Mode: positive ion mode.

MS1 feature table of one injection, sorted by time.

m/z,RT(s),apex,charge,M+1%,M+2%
226.012,16,1.1e6,-,-,-
202.987,16,2.1e5,-,-,-
253.965,19,3.2e5,-,-,-
491.810,19,2.5e5,-,-,-
224.012,23,9.4e5,-,-,-
145.547,23,8.6e5,-,-,-
305.931,23,3.9e5,-,-,-
262.987,23,3.8e5,-,-,-
320.936,23,2.5e5,-,-,-
319.861,23,1.9e5,-,-,-
239.225,23,1.5e5,-,-,-
145.548,26,1.2e6,-,-,-
158.961,26,9.1e5,-,-,-
181.988,26,4.1e5,-,-,-
145.548,26,4.0e5,-,-,-
241.216,29,4.7e5,-,-,-
214.090,29,4.6e5,-,-,-
183.988,29,4.1e5,-,-,-
272.258,29,4.0e5,-,-,-
238.943,29,3.2e5,-,-,-
253.965,29,2.8e5,-,-,-
269.284,29,2.6e5,-,-,-
299.258,29,1.9e5,-,-,-
132.468,29,1.7e5,-,-,-
158.003,32,6.0e5,-,-,-
278.968,32,2.9e5,-,-,-
204.967,35,9.8e5,-,-,-
214.003,35,4.6e5,-,-,-
180.990,35,4.2e5,-,-,-
256.235,35,2.2e5,-,-,-
227.986,35,1.7e5,-,-,-
286.881,38,8.6e5,-,-,-
331.885,38,8.0e5,1,33,-
249.970,38,4.6e5,-,-,-
275.978,38,4.3e5,-,-,-
252.962,38,4.0e5,-,-,-
262.938,38,3.1e5,-,-,-
410.186,38,2.9e5,-,-,-
188.979,38,2.8e5,-,-,-
304.175,38,2.3e5,-,-,-
